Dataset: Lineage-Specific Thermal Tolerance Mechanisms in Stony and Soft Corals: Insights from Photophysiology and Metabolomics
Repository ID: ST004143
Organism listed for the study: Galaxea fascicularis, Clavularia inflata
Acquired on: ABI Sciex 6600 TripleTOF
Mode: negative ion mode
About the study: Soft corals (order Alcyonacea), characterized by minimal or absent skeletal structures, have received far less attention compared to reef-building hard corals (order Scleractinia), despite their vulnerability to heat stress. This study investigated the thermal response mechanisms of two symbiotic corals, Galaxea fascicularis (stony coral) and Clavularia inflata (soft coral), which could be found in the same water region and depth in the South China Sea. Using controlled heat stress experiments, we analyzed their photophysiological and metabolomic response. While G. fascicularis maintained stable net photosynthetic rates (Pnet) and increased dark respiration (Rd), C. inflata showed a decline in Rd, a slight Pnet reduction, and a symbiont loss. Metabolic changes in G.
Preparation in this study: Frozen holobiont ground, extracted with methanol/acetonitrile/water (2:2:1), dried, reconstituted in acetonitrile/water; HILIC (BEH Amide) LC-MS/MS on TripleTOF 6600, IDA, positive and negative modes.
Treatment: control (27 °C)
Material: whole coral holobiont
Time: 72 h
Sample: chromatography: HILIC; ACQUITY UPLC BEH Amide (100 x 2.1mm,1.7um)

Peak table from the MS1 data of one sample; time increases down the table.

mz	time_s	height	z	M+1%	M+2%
401.147	97	1.2e6	-	-	-
574.288	97	1.2e6	-	-	-
173.036	97	1.1e6	-	-	-
475.296	97	1.0e6	-	-	-
132.057	97	8.3e5	-	-	-
331.106	97	7.9e5	-	-	-
74.025	97	7.8e5	-	-	-
139.051	97	7.2e5	-	-	-
588.448	97	7.1e5	-	-	-
176.010	97	7.1e5	-	-	-
273.186	98	7.2e6	1	22	-
569.299	98	4.7e6	1	33	-
547.272	98	2.3e6	1	36	46
229.196	98	1.5e6	-	-	-
636.420	98	1.1e6	-	-	-
965.501	98	8.1e5	-	-	-
809.583	98	8.0e5	-	-	-
86.025	98	7.8e5	-	-	-
321.921	98	7.8e5	-	-	-
367.249	98	2.6e6	1	29	-
251.202	98	1.7e6	-	-	-
149.036	98	1.5e6	-	-	-
643.418	98	1.4e6	-	-	-
768.601	98	1.3e6	-	-	-
182.049	98	1.2e6	-	-	-
302.221	98	9.4e5	-	-	-
727.557	98	9.0e5	-	-	-
98.033	98	8.0e5	-	-	-
576.439	98	7.9e5	-	-	-
191.046	98	6.9e5	-	-	-
305.176	99	7.2e6	1	20	-
608.388	99	3.0e6	-	-	-
857.603	99	2.2e6	-	-	-
541.269	99	1.8e6	1	40	-
324.921	99	1.3e6	-	-	-
280.119	99	1.3e6	-	-	-
261.186	99	1.2e6	-	-	-
283.264	99	1.1e6	-	-	-
451.283	99	7.6e5	-	-	-
570.401	99	7.1e5	-	-	-
126.031	99	7.0e5	-	-	-
239.068	99	6.7e5	-	-	-
158.036	99	6.5e5	-	-	-
854.629	100	3.9e6	-	-	-
615.302	100	2.7e6	1	26	-
635.413	100	2.5e6	-	-	-
166.015	100	8.4e5	-	-	-
379.114	100	7.2e5	-	-	-
171.103	100	1.0e7	1	10	-
676.428	100	4.8e6	1	41	-
216.088	100	3.9e6	-	-	-
446.268	100	1.3e6	-	-	-
621.398	100	1.1e6	-	-	-
352.104	100	8.2e5	-	-	-
337.239	100	7.4e5	-	-	-
92.034	100	7.1e5	-	-	-
242.031	100	6.7e5	-	-	-
321.171	100	6.7e5	-	-	-
558.402	101	7.8e6	1	38	-
365.270	101	6.9e6	1	29	-
347.259	101	1.9e6	-	-	-
227.202	101	1.3e6	-	-	-
594.378	101	1.1e6	-	-	-
249.186	101	1.0e6	-	-	-
181.087	101	7.3e5	-	-	-
662.413	102	4.6e6	1	44	-
86.001	102	8.3e5	-	-	-
234.016	102	7.7e5	-	-	-
589.287	102	6.9e5	-	-	-
1033.537	102	2.1e6	1	62	-
1031.522	102	1.3e6	1	63	-
181.062	102	7.5e5	-	-	-
195.042	102	6.7e5	-	-	-
1057.538	103	1.7e6	1	56	-
545.389	104	1.4e7	-	-	-
607.382	104	8.0e6	-	-	-
117.021	104	4.2e6	-	-	-
151.015	104	1.2e6	-	-	-
208.037	104	6.4e5	-	-	-
580.363	104	6.7e6	1	33	27
141.031	104	3.8e6	-	-	-
794.608	104	3.2e6	1	53	-
290.052	104	2.6e6	-	-	-
709.517	104	1.3e6	-	-	-
72.045	104	1.0e6	-	-	-
206.022	104	9.5e5	-	-	-
126.020	104	9.3e5	-	-	-
333.058	104	7.8e5	-	-	-
898.618	105	1.3e7	1	56	-
274.057	105	1.0e7	1	13	-
735.534	105	2.6e6	-	-	-
1059.552	105	2.5e6	1	59	-
85.007	105	1.9e6	-	-	-
157.012	105	9.8e5	-	-	-
652.418	105	9.0e5	-	-	-
896.603	105	7.4e5	-	-	-
721.518	105	7.3e5	-	-	-
667.334	105	6.8e5	-	-	-
884.602	106	3.5e6	1	54	-
241.083	106	1.9e6	-	-	-
